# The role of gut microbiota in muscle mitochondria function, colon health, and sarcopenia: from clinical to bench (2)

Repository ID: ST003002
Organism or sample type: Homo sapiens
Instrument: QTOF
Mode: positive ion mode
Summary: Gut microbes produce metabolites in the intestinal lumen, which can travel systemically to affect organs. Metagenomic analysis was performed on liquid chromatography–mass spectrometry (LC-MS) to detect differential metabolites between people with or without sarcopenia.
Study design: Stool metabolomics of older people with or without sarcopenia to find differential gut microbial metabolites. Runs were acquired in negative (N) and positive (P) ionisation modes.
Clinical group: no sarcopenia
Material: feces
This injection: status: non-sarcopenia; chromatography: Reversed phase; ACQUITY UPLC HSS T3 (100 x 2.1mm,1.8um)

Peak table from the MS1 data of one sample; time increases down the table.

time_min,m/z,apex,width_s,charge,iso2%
4.22,157.974,2.8e2,10,-,-
4.23,279.158,6.0e2,40,-,-
4.23,123.081,5.8e2,51,-,-
4.23,194.118,5.7e2,3,-,-
4.23,95.049,4.6e2,9,-,-
4.23,99.980,4.6e2,36,-,-
4.23,197.153,3.3e2,8,-,-
4.23,267.158,3.3e2,7,-,-
4.24,277.141,5.0e2,40,-,-
4.24,421.305,4.0e2,7,-,-
4.25,293.185,5.1e2,3,-,-
4.25,85.065,3.4e2,8,-,-
4.25,331.163,3.2e2,3,-,-
4.26,667.331,9.3e2,6,-,-
4.26,565.301,2.7e2,4,-,-
4.27,334.165,6.4e2,2,-,-
4.27,183.102,5.2e2,6,-,-
4.27,635.306,4.9e2,6,-,-
4.27,353.168,3.9e2,4,-,-
4.27,141.022,4.5e2,2,-,-
4.29,472.255,4.4e2,3,-,-
4.29,175.028,3.4e2,10,-,-
4.30,383.216,1.3e3,3,-,-
4.31,337.163,5.8e2,9,-,-
4.31,668.335,4.5e2,6,-,-
4.31,102.969,3.4e2,14,-,-
4.32,468.249,3.7e2,4,-,-
4.32,309.167,3.0e2,10,-,-
4.33,101.096,5.3e2,9,-,-
4.33,405.243,4.8e2,4,-,-
4.34,57.071,4.9e2,9,-,-
4.34,245.124,3.3e2,4,-,-
4.35,201.087,5.0e2,8,-,-
4.36,308.221,6.3e2,8,-,-
4.36,276.139,5.3e2,4,-,-
4.36,347.110,5.3e2,2,-,-
4.36,55.054,5.2e2,9,-,-
4.36,343.104,2.7e2,3,-,-
4.37,83.086,6.0e2,8,-,-
4.37,194.118,4.9e2,2,-,-
4.37,264.076,4.7e2,6,-,-
4.37,321.169,3.3e2,8,-,-
4.37,399.271,3.6e2,4,-,-
4.38,697.340,6.4e2,2,-,-
4.38,353.207,6.0e2,4,-,-
4.38,306.206,4.0e2,2,-,-
4.42,341.280,1.2e3,3,-,-
4.42,302.986,5.6e2,2,-,-
4.42,609.326,4.5e2,3,-,-
4.42,99.044,3.4e2,3,-,-
4.42,668.336,3.3e2,2,-,-
4.42,267.158,2.5e2,7,-,-
4.42,93.070,2.3e2,3,-,-
4.44,645.347,9.6e2,2,-,-
4.44,210.112,6.3e2,9,-,-
4.44,375.188,3.6e2,7,-,-
4.44,383.156,3.1e2,2,-,-
4.45,335.196,4.8e2,10,-,-
4.45,196.097,3.7e2,6,-,-
4.46,102.969,3.3e2,10,-,-
4.47,575.335,5.1e2,4,-,-
4.47,363.264,1.2e3,4,-,-
4.48,275.109,1.2e3,3,-,-
4.48,195.138,7.4e2,16,-,-
4.48,163.093,7.3e2,3,-,-
4.48,414.336,5.8e2,3,-,-
4.48,162.087,4.9e2,3,-,-
4.48,238.106,3.8e2,3,-,-
4.48,180.081,3.6e2,2,-,-
4.49,176.103,8.9e2,3,-,-
4.49,342.206,3.8e2,2,-,-
4.50,306.264,1.1e3,3,-,-
4.50,130.159,3.7e2,18,-,-
4.50,262.982,2.6e2,3,-,-
4.51,265.141,9.0e2,4,-,-
4.51,104.993,3.5e2,6,-,-
4.52,225.148,1.3e3,3,-,-
4.52,146.060,3.8e2,2,-,-
4.52,577.363,3.3e2,2,-,-
4.52,136.076,1.0e3,3,-,-
4.52,307.164,6.7e2,5,-,-
4.53,314.160,7.3e2,5,-,-
4.53,123.081,3.1e2,8,-,-
4.54,283.152,4.6e2,6,-,-
4.54,255.159,4.1e2,10,-,-
4.54,197.117,4.0e2,9,-,-
4.55,282.149,1.3e3,3,-,-
4.55,227.127,4.6e2,15,-,-
4.55,418.212,4.4e2,7,-,-
4.55,213.149,3.2e2,9,-,-
4.56,367.209,1.3e3,6,-,-
4.56,256.964,1.1e3,10,-,-
4.56,309.206,9.2e2,11,-,-
4.56,239.126,3.8e2,10,-,-
4.56,241.143,3.7e2,10,-,-
4.56,309.168,3.6e2,9,-,-
4.56,263.126,3.1e2,3,-,-
4.56,325.200,3.0e2,9,-,-
4.57,378.263,6.6e2,4,-,-
4.57,362.253,4.7e2,2,-,-
4.57,383.203,4.3e2,13,-,-
4.57,407.181,4.0e2,2,-,-
4.57,291.196,3.5e2,9,-,-
4.57,381.188,3.5e2,8,-,-
4.57,197.153,3.4e2,6,-,-
4.57,127.076,3.1e2,8,-,-
4.57,373.128,7.6e2,3,-,-
4.57,349.175,6.9e2,4,-,-
4.57,429.093,5.8e2,2,-,-
4.57,345.133,4.6e2,2,-,-
4.57,113.060,4.1e2,8,-,-
4.57,365.194,3.7e2,28,-,-
4.57,99.044,3.3e2,9,-,-
4.57,311.145,2.9e2,4,-,-
4.58,224.092,9.2e2,5,-,-
4.58,374.290,6.8e2,8,-,-
4.58,355.123,6.3e2,3,-,-
4.58,371.158,5.9e2,5,-,-
4.58,267.119,4.5e2,6,-,-
4.59,301.118,9.0e2,2,-,-
4.59,94.041,4.1e2,25,-,-
4.59,389.143,3.8e2,4,-,-
4.59,251.163,3.0e2,9,-,-
4.60,257.010,5.7e2,3,-,-
4.60,332.995,3.7e2,3,-,-
4.61,216.033,1.1e3,3,-,-
4.61,175.006,1.1e3,3,-,-
4.61,377.170,8.1e2,3,-,-
4.61,235.028,7.7e2,3,-,-
4.61,609.326,6.5e2,4,-,-
4.61,357.120,5.4e2,2,-,-
4.61,333.041,4.4e2,2,-,-
4.61,691.328,4.2e2,2,-,-
4.61,301.154,3.9e2,3,-,-
4.61,91.055,3.5e2,2,-,-
4.61,166.087,3.5e2,2,-,-
4.61,305.184,3.4e2,5,-,-
4.61,226.144,3.3e2,3,-,-
4.61,212.129,3.0e2,5,-,-
4.61,637.320,2.7e2,3,-,-
4.61,291.169,2.6e2,3,-,-
4.62,151.096,9.3e2,4,-,-
4.62,133.086,5.8e2,4,-,-
4.62,224.185,5.7e2,3,-,-
4.62,320.221,4.4e2,3,-,-
4.62,339.179,4.0e2,5,-,-
4.62,193.122,3.3e2,6,-,-
4.62,179.106,3.3e2,8,-,-
4.62,245.115,5.5e2,4,-,-
4.63,349.199,4.2e2,16,-,-
4.63,363.178,3.3e2,4,-,-
4.63,130.159,2.6e2,3,-,-
4.63,441.245,2.5e2,3,-,-
4.64,532.264,1.2e3,3,-,-
4.64,414.336,6.0e2,3,-,-
4.64,347.242,5.3e2,3,-,-
4.64,170.117,3.8e2,3,-,-
4.64,95.049,3.7e2,3,-,-
4.64,199.133,3.2e2,5,-,-
4.64,87.044,3.0e2,18,-,-
4.65,319.129,6.2e2,2,-,-
4.65,395.289,5.8e2,3,-,-
4.65,554.246,5.3e2,3,-,-
4.65,623.342,4.3e2,4,-,-
4.65,267.158,3.9e2,11,-,-
4.65,775.339,2.9e2,2,-,-
4.66,369.131,9.8e2,3,-,-
4.66,212.091,8.8e2,3,-,-
4.66,410.157,7.7e2,4,-,-
4.66,133.065,6.4e2,2,-,-
4.66,337.162,6.3e2,15,-,-
4.66,311.127,6.2e2,3,-,-
4.66,321.217,4.6e2,2,-,-
4.66,332.206,3.7e2,10,-,-
4.66,311.222,3.0e2,2,-,-
4.67,408.164,1.3e3,2,-,-
4.67,200.128,1.2e3,3,-,-
4.67,591.316,1.1e3,7,1,-
4.67,303.134,9.6e2,2,-,-
4.67,335.159,6.7e2,2,-,-
4.67,322.237,4.7e2,2,-,-
4.67,194.081,4.6e2,5,-,-
4.67,357.142,4.8e2,2,-,-
4.68,183.078,1.1e3,2,-,-
4.68,205.060,7.7e2,2,-,-
4.69,155.047,5.5e2,2,-,-
4.71,317.152,8.6e2,5,-,-
4.74,365.222,6.3e2,5,-,-
4.74,267.120,5.5e2,3,-,-
4.74,615.314,3.7e2,5,-,-
4.74,357.142,3.4e2,2,-,-
4.75,319.165,9.0e2,3,-,-
4.75,341.147,4.2e2,2,-,-
4.75,335.160,3.3e2,2,-,-
4.75,181.123,2.9e2,3,-,-
4.77,647.339,6.8e2,5,-,-
4.78,173.961,4.9e2,17,-,-
4.79,420.273,6.4e2,6,-,-
4.80,937.499,6.5e2,2,1,-
4.81,359.132,1.1e3,3,-,-
